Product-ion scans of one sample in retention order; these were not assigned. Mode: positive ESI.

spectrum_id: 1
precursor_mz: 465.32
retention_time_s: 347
peakList:
  303.241: 3
  319.177: 3
  321.260: 3
  333.299: 6
  337.368: 6
  345.317: 2
  347.279: 2
  349.362: 3
  351.271: 2
  361.377: 5
  363.371: 4
  365.278: 2
  371.097: 2
  373.181: 2
  375.290: 4
  377.347: 13
  379.194: 4
  389.291: 9
  390.788: 5
  391.446: 11
  401.309: 3
  403.361: 15
  405.237: 25
  406.311: 7
  407.226: 3
  415.219: 5
  419.304: 7
  421.262: 31
  422.360: 3
  429.253: 5
  433.220: 100
  434.330: 4
  435.451: 4
  437.262: 8
  447.343: 67
  448.348: 5

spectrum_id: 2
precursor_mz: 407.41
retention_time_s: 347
peakList:
  193.150: 4
  215.206: 4
  259.265: 3
  263.172: 6
  277.208: 4
  279.311: 5
  290.952: 4
  293.288: 6
  301.194: 5
  303.255: 6
  305.246: 5
  307.197: 6
  315.224: 6
  319.354: 17
  321.315: 4
  331.346: 10
  333.214: 30
  334.359: 9
  335.372: 6
  345.283: 10
  347.171: 40
  348.389: 11
  349.293: 3
  357.247: 6
  361.262: 13
  363.310: 29
  364.298: 6
  371.325: 11
  375.233: 100
  376.295: 25
  377.356: 7
  378.315: 5
  379.338: 11
  389.294: 75
  390.292: 19
  392.348: 4

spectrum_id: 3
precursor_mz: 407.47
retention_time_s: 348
peakList:
  251.207: 4
  279.204: 6
  301.220: 7
  303.237: 6
  305.140: 5
  307.075: 5
  315.314: 11
  317.360: 7
  319.162: 17
  321.271: 6
  331.203: 5
  332.034: 4
  333.273: 24
  334.221: 7
  335.302: 6
  340.275: 5
  343.137: 6
  345.329: 12
  346.402: 5
  347.349: 36
  348.417: 12
  349.360: 7
  357.412: 10
  361.275: 9
  363.305: 36
  364.382: 8
  365.402: 6
  371.109: 12
  375.229: 100
  376.209: 36
  377.323: 13
  378.299: 11
  379.348: 10
  389.238: 96
  390.372: 39
  397.776: 5

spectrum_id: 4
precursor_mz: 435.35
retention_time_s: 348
peakList:
  236.927: 4
  264.169: 4
  279.211: 4
  289.169: 5
  291.329: 5
  303.231: 7
  305.138: 4
  307.252: 5
  317.315: 5
  318.713: 4
  321.281: 7
  331.282: 6
  333.219: 9
  343.247: 4
  345.284: 5
  347.233: 13
  359.282: 9
  361.286: 21
  362.365: 6
  373.252: 12
  374.319: 5
  375.237: 37
  376.203: 5
  377.421: 8
  379.248: 4
  385.255: 6
  389.047: 10
  391.278: 33
  392.332: 9
  399.259: 7
  403.226: 100
  404.164: 14
  405.459: 10
  407.385: 9
  417.236: 59
  418.369: 14

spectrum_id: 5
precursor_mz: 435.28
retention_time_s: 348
peakList:
  247.156: 4
  271.282: 4
  275.341: 3
  289.288: 4
  293.179: 3
  306.237: 3
  329.391: 7
  331.180: 5
  332.219: 3
  333.198: 5
  339.341: 3
  347.351: 5
  349.339: 5
  359.402: 8
  360.134: 3
  361.201: 16
  362.305: 8
  363.321: 4
  370.803: 3
  373.192: 12
  375.303: 32
  376.300: 6
  385.242: 8
  389.256: 7
  390.404: 8
  391.371: 31
  392.389: 5
  393.324: 4
  399.278: 9
  403.203: 100
  404.212: 25
  405.281: 8
  407.320: 9
  417.206: 70
  418.232: 24
  426.366: 4

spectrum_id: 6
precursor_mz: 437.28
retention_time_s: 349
peakList:
  277.069: 3
  281.267: 4
  293.055: 5
  305.355: 3
  307.285: 4
  309.312: 4
  317.362: 4
  321.286: 4
  331.270: 4
  333.161: 5
  337.308: 3
  349.365: 6
  351.379: 4
  359.256: 4
  361.345: 5
  363.343: 12
  364.275: 6
  373.317: 6
  375.148: 13
  377.135: 43
  378.124: 7
  379.155: 4
  387.255: 8
  391.347: 4
  393.186: 31
  394.269: 7
  399.251: 3
  401.325: 10
  402.353: 3
  405.228: 100
  406.238: 22
  407.276: 7
  408.380: 5
  409.277: 5
  419.259: 74
  420.328: 10

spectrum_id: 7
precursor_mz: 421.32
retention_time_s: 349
peakList:
  231.145: 11
  263.108: 4
  275.144: 6
  290.297: 8
  293.076: 5
  315.280: 5
  317.190: 10
  318.291: 8
  319.326: 5
  331.244: 8
  333.283: 13
  335.231: 4
  343.126: 6
  344.122: 4
  345.292: 9
  347.305: 18
  348.383: 5
  349.171: 5
  351.234: 6
  357.383: 4
  359.271: 8
  361.269: 38
  362.372: 22
  363.293: 7
  364.969: 6
  371.309: 6
  375.269: 7
  377.293: 35
  378.253: 14
  385.375: 9
  386.375: 12
  389.221: 100
  390.316: 58
  393.361: 14
  403.261: 84
  404.308: 24

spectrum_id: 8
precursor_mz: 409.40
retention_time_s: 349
peakList:
  221.165: 5
  253.160: 5
  262.186: 5
  263.273: 5
  277.224: 7
  281.193: 6
  295.162: 4
  303.354: 5
  307.262: 11
  321.224: 16
  323.234: 4
  331.214: 6
  332.399: 6
  333.352: 12
  334.271: 7
  335.206: 16
  336.273: 14
  345.400: 5
  349.312: 36
  350.270: 29
  351.301: 7
  359.198: 6
  363.301: 13
  364.337: 12
  365.258: 31
  366.170: 17
  371.346: 11
  373.173: 8
  374.331: 6
  377.244: 100
  378.276: 65
  379.362: 6
  380.242: 5
  381.282: 9
  391.256: 71
  392.349: 50

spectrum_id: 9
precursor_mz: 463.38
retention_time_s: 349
peakList:
  317.223: 4
  319.316: 2
  333.190: 4
  335.324: 6
  343.357: 3
  345.266: 3
  347.330: 4
  359.257: 4
  361.233: 6
  362.394: 2
  373.330: 4
  375.219: 9
  377.272: 3
  385.305: 3
  387.221: 9
  388.177: 2
  389.246: 13
  390.229: 5
  391.249: 2
  399.250: 6
  401.241: 15
  402.372: 4
  403.233: 22
  404.214: 6
  405.341: 5
  413.227: 6
  417.267: 7
  419.246: 31
  420.276: 6
  427.279: 8
  431.285: 100
  432.270: 13
  433.311: 5
  435.249: 6
  445.266: 69
  446.259: 13

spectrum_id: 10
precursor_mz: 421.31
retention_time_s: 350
peakList:
  228.854: 9
  231.051: 11
  249.106: 10
  265.125: 9
  279.251: 10
  287.194: 8
  291.256: 7
  315.383: 7
  317.237: 13
  319.258: 6
  321.186: 12
  329.304: 10
  333.303: 9
  334.325: 8
  343.320: 6
  345.188: 13
  347.171: 15
  348.214: 12
  349.286: 10
  357.155: 6
  359.224: 21
  360.358: 7
  361.258: 41
  362.328: 12
  371.221: 10
  375.388: 16
  377.349: 41
  378.326: 12
  385.423: 15
  386.363: 7
  389.234: 100
  390.358: 43
  393.285: 16
  403.320: 87
  404.345: 48
  405.343: 7

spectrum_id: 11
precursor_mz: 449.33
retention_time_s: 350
peakList:
  302.995: 5
  304.082: 4
  315.284: 3
  317.269: 4
  321.212: 6
  331.245: 3
  345.068: 6
  346.323: 4
  347.354: 4
  359.330: 5
  361.395: 5
  363.212: 3
  373.354: 10
  375.260: 16
  376.281: 6
  377.328: 4
  385.288: 6
  387.322: 13
  388.359: 4
  389.229: 30
  390.194: 10
  391.360: 5
  399.288: 7
  403.297: 6
  405.258: 31
  406.381: 8
  413.440: 8
  414.290: 3
  417.275: 100
  418.336: 27
  419.283: 6
  420.263: 4
  421.301: 9
  422.285: 4
  431.297: 71
  432.228: 22

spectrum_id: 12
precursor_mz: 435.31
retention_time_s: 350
peakList:
  273.124: 3
  289.070: 3
  291.209: 3
  293.215: 4
  303.273: 3
  304.296: 3
  307.228: 7
  321.328: 4
  325.242: 3
  331.348: 3
  332.283: 4
  343.246: 3
  347.395: 7
  349.261: 4
  359.329: 6
  361.273: 13
  362.206: 4
  371.280: 5
  373.379: 12
  375.111: 28
  376.243: 7
  377.231: 3
  385.181: 3
  389.193: 8
  390.355: 4
  391.278: 32
  392.334: 5
  393.325: 3
  399.339: 10
  403.217: 100
  404.278: 17
  405.355: 6
  407.325: 7
  417.295: 66
  418.340: 13
  419.204: 3

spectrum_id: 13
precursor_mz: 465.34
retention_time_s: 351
peakList:
  277.302: 3
  279.208: 4
  289.244: 3
  307.182: 3
  319.326: 4
  333.286: 4
  335.292: 5
  337.305: 5
  347.260: 4
  349.285: 3
  351.311: 4
  359.252: 6
  361.277: 7
  363.373: 5
  365.087: 3
  373.372: 3
  375.270: 3
  377.229: 9
  389.327: 7
  391.338: 22
  392.420: 3
  401.308: 5
  403.258: 14
  404.280: 3
  405.389: 32
  407.314: 8
  415.260: 7
  419.305: 5
  421.304: 42
  429.254: 7
  433.256: 100
  434.149: 3
  435.345: 8
  437.362: 6
  447.245: 67
  448.267: 6

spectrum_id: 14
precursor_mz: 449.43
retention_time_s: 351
peakList:
  277.159: 3
  303.197: 6
  305.310: 3
  317.158: 4
  318.127: 3
  319.276: 3
  321.149: 7
  333.331: 5
  343.177: 3
  345.178: 6
  347.296: 7
  359.385: 5
  361.283: 9
  363.294: 5
  373.279: 11
  374.332: 3
  375.238: 14
  376.186: 3
  385.286: 4
  387.397: 12
  389.314: 29
  390.325: 6
  391.270: 5
  399.255: 5
  403.303: 8
  404.351: 3
  405.326: 47
  406.403: 6
  412.651: 3
  413.380: 5
  417.265: 100
  418.255: 12
  419.350: 12
  421.364: 5
  431.309: 65
  432.433: 11

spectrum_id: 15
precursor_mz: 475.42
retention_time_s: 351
peakList:
  249.261: 6
  315.287: 3
  329.198: 4
  343.382: 3
  345.314: 3
  347.275: 4
  359.107: 3
  362.344: 17
  363.360: 4
  369.282: 3
  371.300: 3
  373.229: 4
  375.088: 3
  385.325: 3
  387.312: 5
  389.346: 3
  395.380: 2
  399.210: 7
  401.362: 11
  402.198: 3
  411.202: 4
  413.290: 10
  415.278: 15
  417.294: 3
  425.249: 3
  429.220: 5
  431.270: 32
  432.287: 4
  437.355: 3
  439.238: 8
  443.239: 76
  444.322: 11
  445.374: 6
  447.374: 5
  457.340: 100
  458.474: 19

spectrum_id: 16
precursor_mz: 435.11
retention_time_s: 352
peakList:
  219.268: 3
  273.224: 3
  281.347: 3
  303.213: 4
  315.296: 3
  322.371: 4
  329.336: 4
  331.251: 3
  333.231: 9
  339.293: 3
  343.419: 3
  347.296: 9
  349.350: 4
  359.320: 8
  360.207: 3
  361.276: 12
  362.319: 3
  371.373: 4
  373.297: 9
  374.250: 4
  375.243: 25
  377.352: 3
  385.399: 4
  389.311: 8
  390.304: 6
  391.361: 36
  398.358: 3
  399.170: 7
  402.308: 16
  403.271: 100
  404.392: 4
  405.341: 7
  407.314: 7
  416.364: 25
  417.312: 70
  418.349: 4

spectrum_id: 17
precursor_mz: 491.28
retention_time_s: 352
peakList:
  305.266: 3
  317.328: 3
  347.400: 2
  359.363: 2
  361.306: 2
  363.272: 8
  375.360: 3
  377.083: 2
  387.354: 6
  389.321: 5
  391.306: 3
  399.309: 2
  401.400: 2
  403.329: 14
  405.336: 3
  413.123: 2
  415.335: 10
  417.308: 16
  419.366: 3
  427.272: 4
  429.306: 16
  430.431: 3
  431.344: 21
  433.410: 3
  441.391: 3
  445.354: 6
  447.360: 35
  453.229: 3
  455.382: 9
  459.258: 100
  461.300: 7
  462.800: 2
  463.475: 4
  472.673: 6
  473.373: 63
  474.307: 3

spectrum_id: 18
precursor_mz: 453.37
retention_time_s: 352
peakList:
  209.130: 3
  228.216: 3
  307.093: 3
  321.679: 3
  322.402: 13
  323.310: 2
  325.075: 3
  335.261: 2
  339.388: 3
  340.406: 3
  341.371: 3
  349.216: 5
  351.179: 5
  365.158: 5
  377.335: 5
  379.290: 11
  380.329: 7
  389.305: 3
  391.142: 7
  392.444: 3
  393.274: 15
  394.337: 9
  403.282: 4
  407.315: 4
  408.305: 5
  409.296: 13
  410.401: 6
  417.379: 5
  418.261: 2
  421.219: 57
  422.244: 19
  423.422: 3
  424.372: 4
  425.303: 2
  435.366: 100
  436.309: 18

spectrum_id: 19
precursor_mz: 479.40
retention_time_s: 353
peakList:
  321.280: 4
  333.311: 4
  337.406: 3
  347.295: 4
  349.322: 5
  351.242: 5
  361.251: 2
  363.125: 6
  375.227: 8
  377.299: 6
  389.388: 3
  391.324: 9
  393.345: 3
  399.319: 2
  401.347: 3
  403.345: 7
  405.253: 15
  406.304: 2
  415.306: 4
  417.240: 13
  419.200: 31
  420.338: 5
  421.288: 5
  429.362: 5
  433.308: 6
  435.219: 38
  436.306: 3
  441.287: 3
  443.378: 7
  447.228: 100
  448.281: 8
  449.413: 5
  451.149: 5
  461.295: 79
  462.373: 8
  463.652: 2

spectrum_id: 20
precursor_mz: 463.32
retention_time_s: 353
peakList:
  281.129: 2
  291.365: 2
  303.226: 3
  305.263: 2
  317.258: 4
  331.302: 4
  333.295: 4
  335.311: 8
  345.230: 3
  347.232: 5
  357.238: 3
  359.267: 6
  361.375: 5
  363.406: 4
  373.352: 4
  375.373: 10
  385.136: 4
  387.295: 12
  389.323: 18
  390.434: 4
  391.297: 4
  399.318: 3
  401.404: 13
  403.215: 33
  405.263: 5
  413.207: 6
  417.302: 9
  419.351: 44
  425.386: 3
  427.331: 11
  431.248: 100
  432.434: 3
  433.394: 6
  435.187: 8
  445.235: 71
  446.255: 9

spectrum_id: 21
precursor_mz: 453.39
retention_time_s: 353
peakList:
  236.993: 3
  265.072: 3
  279.233: 3
  281.048: 3
  295.272: 3
  307.334: 4
  319.342: 4
  321.275: 6
  322.286: 18
  325.322: 4
  337.347: 4
  339.199: 4
  341.385: 3
  347.151: 5
  349.272: 6
  351.222: 3
  353.271: 3
  363.388: 5
  365.233: 11
  367.196: 5
  377.358: 7
  379.259: 26
  380.308: 3
  383.423: 3
  391.115: 6
  393.279: 39
  394.321: 3
  407.231: 6
  409.313: 25
  417.153: 6
  421.275: 100
  422.290: 10
  423.339: 4
  425.350: 13
  435.397: 88
  436.327: 6

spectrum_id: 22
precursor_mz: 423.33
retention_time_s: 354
peakList:
  237.213: 4
  277.183: 3
  279.338: 3
  291.312: 7
  293.225: 6
  307.099: 7
  319.318: 9
  320.349: 7
  321.282: 5
  323.240: 3
  333.415: 4
  335.124: 6
  337.297: 5
  345.314: 3
  347.343: 7
  348.294: 3
  349.337: 19
  350.314: 4
  359.339: 4
  361.358: 7
  362.241: 3
  363.247: 42
  364.313: 13
  373.312: 5
  377.129: 11
  378.290: 4
  379.274: 24
  380.250: 4
  387.302: 7
  388.404: 5
  391.252: 100
  392.230: 22
  393.329: 7
  395.242: 9
  405.298: 71
  406.273: 14

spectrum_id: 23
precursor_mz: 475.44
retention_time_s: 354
peakList:
  249.280: 7
  315.231: 3
  317.292: 3
  331.259: 3
  341.213: 2
  344.363: 3
  347.296: 6
  359.310: 3
  361.335: 3
  362.326: 22
  363.422: 5
  371.299: 6
  373.256: 6
  375.363: 3
  387.398: 8
  389.227: 3
  399.264: 8
  401.309: 11
  411.325: 5
  412.702: 3
  413.371: 12
  415.288: 19
  417.468: 3
  425.210: 3
  429.121: 5
  430.285: 3
  431.252: 34
  432.195: 4
  433.296: 3
  439.310: 11
  443.228: 69
  444.220: 8
  445.299: 5
  447.440: 7
  457.310: 100
  458.323: 20

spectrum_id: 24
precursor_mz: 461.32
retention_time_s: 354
peakList:
  291.295: 4
  301.224: 4
  305.135: 5
  315.337: 4
  329.322: 5
  333.271: 5
  334.393: 4
  345.338: 6
  358.367: 6
  359.411: 4
  373.267: 8
  374.398: 6
  379.361: 4
  385.133: 11
  387.237: 15
  388.237: 11
  397.421: 6
  399.335: 10
  400.335: 8
  401.283: 23
  402.284: 12
  403.208: 7
  404.902: 5
  411.335: 13
  415.328: 8
  416.671: 7
  417.479: 52
  418.483: 13
  419.448: 5
  425.283: 12
  429.251: 100
  430.381: 40
  433.419: 4
  443.340: 66
  444.393: 28
  451.885: 4

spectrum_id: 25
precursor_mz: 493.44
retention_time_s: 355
peakList:
  305.255: 3
  333.239: 4
  335.321: 5
  345.281: 3
  347.266: 4
  361.295: 5
  363.261: 5
  365.359: 4
  375.242: 5
  377.315: 3
  379.260: 3
  389.210: 6
  391.211: 8
  401.252: 4
  403.340: 4
  405.345: 12
  407.000: 3
  417.318: 9
  419.252: 16
  421.234: 4
  429.328: 4
  431.288: 18
  433.334: 33
  434.288: 4
  435.246: 4
  443.293: 5
  447.422: 6
  449.269: 32
  450.232: 4
  457.241: 10
  461.250: 100
  462.352: 7
  463.380: 4
  465.406: 5
  475.244: 63
  476.386: 8

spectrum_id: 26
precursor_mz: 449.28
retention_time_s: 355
peakList:
  289.254: 2
  317.176: 4
  319.381: 2
  321.197: 8
  331.275: 2
  333.225: 4
  345.180: 6
  347.283: 7
  349.218: 3
  353.263: 2
  359.271: 3
  361.261: 7
  362.292: 3
  363.189: 2
  373.377: 7
  375.269: 11
  376.235: 3
  385.219: 3
  387.344: 14
  389.156: 30
  390.194: 4
  391.194: 5
  399.161: 6
  403.322: 6
  404.401: 3
  405.223: 28
  406.407: 4
  411.251: 3
  413.323: 9
  417.210: 100
  418.240: 13
  419.299: 6
  421.339: 4
  431.234: 64
  432.231: 12
  440.164: 2

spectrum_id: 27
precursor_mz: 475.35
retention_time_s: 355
peakList:
  249.165: 4
  305.251: 3
  311.294: 2
  329.149: 3
  343.174: 6
  345.296: 3
  346.838: 4
  357.283: 3
  361.378: 4
  362.379: 21
  363.273: 3
  371.270: 3
  373.429: 3
  375.256: 4
  387.313: 6
  389.370: 4
  399.295: 6
  401.251: 12
  403.303: 4
  411.235: 4
  413.261: 10
  415.247: 19
  416.338: 3
  417.340: 4
  425.270: 5
  429.346: 5
  430.738: 3
  431.431: 30
  433.440: 3
  439.388: 11
  443.289: 85
  444.352: 4
  445.396: 4
  447.324: 9
  457.386: 100
  458.498: 11

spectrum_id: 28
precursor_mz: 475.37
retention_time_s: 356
peakList:
  249.249: 9
  344.294: 4
  345.334: 5
  347.332: 4
  361.356: 4
  362.368: 21
  363.358: 7
  369.071: 4
  371.334: 6
  373.335: 6
  387.175: 10
  399.246: 9
  400.433: 4
  401.288: 9
  402.419: 4
  411.419: 4
  413.291: 13
  414.264: 4
  415.261: 25
  416.264: 9
  417.492: 4
  425.103: 6
  426.376: 4
  429.363: 9
  431.356: 39
  432.295: 12
  439.330: 7
  440.352: 4
  443.245: 97
  444.393: 28
  445.441: 7
  446.493: 5
  447.415: 6
  457.295: 100
  458.362: 40
  466.483: 5

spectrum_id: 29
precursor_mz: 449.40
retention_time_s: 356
peakList:
  263.199: 5
  303.227: 5
  320.367: 5
  321.204: 4
  325.378: 4
  334.194: 4
  345.277: 6
  347.253: 7
  348.169: 4
  350.269: 4
  357.305: 4
  361.346: 12
  362.422: 7
  373.277: 8
  374.282: 5
  375.240: 24
  376.275: 9
  385.403: 4
  386.291: 4
  387.340: 14
  389.269: 27
  390.331: 22
  399.171: 5
  403.240: 6
  404.499: 8
  405.239: 40
  406.352: 14
  413.353: 11
  417.238: 100
  418.297: 55
  419.301: 14
  421.316: 11
  431.204: 73
  432.290: 39
  433.470: 5
  440.276: 5

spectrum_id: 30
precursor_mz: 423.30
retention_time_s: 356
peakList:
  251.190: 2
  263.240: 2
  265.252: 2
  275.091: 4
  291.264: 3
  293.074: 4
  295.245: 2
  307.379: 5
  317.087: 4
  319.134: 8
  321.221: 5
  323.193: 3
  331.270: 3
  333.245: 3
  335.310: 7
  347.343: 8
  349.284: 16
  350.282: 4
  351.314: 3
  359.287: 5
  361.194: 14
  363.267: 31
  364.357: 2
  365.225: 4
  373.318: 8
  377.280: 7
  379.228: 24
  387.228: 10
  390.294: 3
  391.247: 100
  392.202: 6
  393.340: 5
  395.281: 4
  405.231: 63
  406.115: 5
  414.106: 2

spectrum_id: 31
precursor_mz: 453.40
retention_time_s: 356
peakList:
  209.248: 13
  265.166: 5
  279.266: 5
  291.255: 5
  295.052: 5
  310.948: 5
  322.349: 17
  325.204: 8
  335.245: 7
  340.363: 7
  349.049: 10
  361.104: 5
  365.257: 10
  366.249: 5
  367.344: 6
  377.451: 10
  379.168: 30
  380.309: 5
  391.329: 14
  393.329: 45
  394.336: 15
  403.371: 6
  404.184: 6
  408.462: 5
  409.386: 16
  410.366: 11
  417.237: 6
  418.289: 9
  421.229: 95
  422.289: 34
  423.373: 5
  424.339: 5
  425.221: 13
  435.321: 100
  436.194: 30
  437.175: 10

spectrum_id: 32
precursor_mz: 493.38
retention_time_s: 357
peakList:
  321.285: 4
  333.306: 3
  335.213: 6
  347.300: 4
  349.323: 3
  361.257: 4
  363.230: 5
  365.234: 6
  373.237: 3
  375.218: 3
  377.261: 3
  379.262: 3
  387.147: 3
  389.179: 5
  391.258: 6
  393.217: 3
  403.223: 3
  405.235: 9
  417.118: 11
  419.207: 14
  421.246: 3
  431.218: 14
  432.401: 3
  433.252: 28
  434.311: 3
  435.342: 3
  443.383: 5
  447.212: 6
  449.300: 29
  457.296: 8
  461.284: 100
  462.328: 9
  463.427: 6
  465.332: 3
  475.339: 58
  476.329: 4

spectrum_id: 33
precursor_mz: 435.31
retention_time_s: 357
peakList:
  277.269: 3
  289.305: 3
  303.288: 4
  305.241: 5
  307.286: 9
  315.212: 4
  321.375: 3
  322.264: 3
  331.241: 7
  333.339: 4
  335.312: 3
  345.145: 4
  347.204: 9
  359.347: 6
  361.272: 13
  362.394: 5
  363.239: 3
  371.366: 4
  373.384: 13
  374.797: 8
  375.423: 22
  376.304: 7
  377.285: 5
  385.333: 8
  389.338: 8
  391.228: 36
  392.315: 6
  399.298: 7
  403.229: 100
  404.210: 16
  405.278: 5
  407.317: 5
  417.247: 68
  418.296: 12
  419.467: 3
  426.114: 4

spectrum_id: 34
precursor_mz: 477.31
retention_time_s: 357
peakList:
  287.195: 2
  303.314: 3
  319.249: 3
  331.261: 3
  345.311: 6
  347.258: 3
  349.317: 7
  357.243: 3
  359.186: 3
  362.687: 3
  363.350: 3
  371.310: 3
  373.236: 5
  375.198: 5
  377.460: 3
  387.286: 4
  389.383: 9
  391.419: 4
  401.308: 9
  403.266: 20
  405.261: 5
  413.345: 6
  415.309: 13
  417.365: 25
  418.292: 2
  419.270: 4
  427.316: 3
  431.262: 9
  433.274: 47
  441.251: 9
  445.234: 100
  446.338: 5
  447.446: 6
  449.368: 9
  459.226: 68
  460.541: 4

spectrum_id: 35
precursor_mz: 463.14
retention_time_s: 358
peakList:
  291.269: 2
  301.212: 2
  303.250: 4
  309.087: 3
  317.309: 2
  319.260: 2
  329.301: 2
  331.205: 4
  335.346: 6
  345.255: 3
  349.286: 3
  359.228: 5
  361.337: 4
  363.271: 4
  371.327: 3
  373.443: 3
  375.278: 12
  377.296: 3
  387.397: 9
  389.367: 17
  391.385: 3
  399.303: 4
  401.300: 15
  403.251: 27
  405.301: 4
  413.303: 4
  417.377: 8
  419.310: 37
  427.315: 7
  430.281: 7
  431.251: 100
  433.371: 5
  434.772: 2
  435.483: 6
  445.304: 65
  446.385: 3

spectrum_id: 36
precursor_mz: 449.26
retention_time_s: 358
peakList:
  277.206: 4
  289.231: 2
  302.974: 3
  321.269: 5
  333.388: 3
  345.272: 4
  347.214: 3
  355.052: 3
  357.330: 3
  359.208: 4
  361.265: 8
  370.989: 4
  373.355: 8
  374.455: 3
  375.314: 16
  377.304: 3
  385.162: 3
  386.720: 2
  387.476: 10
  388.391: 4
  389.236: 24
  390.301: 6
  391.357: 3
  398.695: 3
  399.412: 5
  403.178: 7
  404.457: 4
  405.319: 33
  413.161: 14
  417.314: 100
  418.375: 9
  419.324: 3
  421.372: 5
  431.247: 68
  432.277: 13
  433.214: 3

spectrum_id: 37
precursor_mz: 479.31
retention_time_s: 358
peakList:
  303.260: 2
  305.256: 3
  321.350: 5
  331.150: 3
  333.206: 4
  335.213: 4
  347.330: 4
  349.247: 4
  351.251: 5
  361.350: 4
  363.356: 3
  373.333: 3
  375.227: 9
  377.337: 4
  379.290: 5
  389.220: 5
  391.255: 12
  393.137: 3
  403.241: 9
  405.292: 23
  407.332: 3
  415.371: 3
  417.312: 11
  418.684: 3
  419.349: 33
  421.244: 6
  429.265: 5
  433.269: 7
  435.283: 29
  443.294: 9
  446.703: 8
  447.378: 100
  449.343: 7
  451.405: 6
  461.258: 73
  462.355: 4

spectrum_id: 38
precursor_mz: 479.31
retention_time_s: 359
peakList:
  279.167: 2
  308.986: 3
  321.167: 4
  333.300: 3
  335.323: 4
  347.274: 7
  349.253: 2
  351.304: 7
  359.213: 2
  361.387: 5
  373.372: 4
  375.278: 7
  377.231: 4
  389.335: 4
  391.272: 9
  393.309: 3
  399.297: 3
  401.253: 3
  403.205: 9
  405.318: 20
  407.345: 4
  415.297: 3
  417.398: 14
  419.220: 38
  420.311: 2
  421.216: 5
  429.262: 4
  433.311: 6
  435.356: 36
  443.376: 8
  447.236: 100
  448.197: 2
  449.319: 6
  451.457: 4
  461.262: 64
  462.245: 3

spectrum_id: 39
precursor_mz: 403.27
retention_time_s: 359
peakList:
  172.807: 4
  177.195: 4
  231.191: 5
  249.193: 4
  258.251: 4
  267.155: 4
  274.266: 4
  289.108: 4
  298.238: 4
  299.251: 6
  301.228: 6
  315.211: 7
  325.299: 8
  326.276: 4
  327.342: 5
  329.232: 9
  330.271: 6
  331.327: 4
  339.158: 6
  341.344: 11
  343.146: 24
  344.225: 9
  345.146: 6
  353.264: 13
  357.228: 13
  358.270: 4
  359.287: 37
  360.322: 7
  367.269: 13
  371.194: 100
  372.240: 24
  373.319: 12
  375.327: 20
  376.313: 4
  385.234: 93
  386.295: 22

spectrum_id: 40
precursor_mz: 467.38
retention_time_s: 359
peakList:
  277.115: 3
  293.357: 4
  321.183: 5
  325.370: 7
  335.198: 6
  337.301: 3
  339.241: 5
  347.380: 3
  349.208: 3
  351.333: 5
  353.303: 7
  361.203: 4
  363.294: 4
  365.249: 4
  367.256: 4
  375.176: 5
  377.206: 7
  379.288: 10
  389.222: 4
  391.317: 10
  393.241: 27
  403.116: 6
  405.325: 16
  407.295: 29
  409.416: 4
  417.327: 6
  421.337: 5
  422.456: 5
  423.302: 24
  424.406: 3
  431.392: 11
  435.232: 100
  436.285: 6
  437.340: 7
  449.255: 77
  450.462: 4

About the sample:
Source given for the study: uncultured eukaryote
MS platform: LTQ XL
Preparation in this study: Seawater dissolved organic matter extracted on PPL resin, eluted with methanol; LTQ XL mass spectrometry.
Setting: pier seawater
Material: marine dissolved organic matter from seawater
Extract: PPL resin solid-phase extraction, methanol eluate
Method: LTQ XL
Study: SIO Pierwater Marine DOM extract by PPL Resin
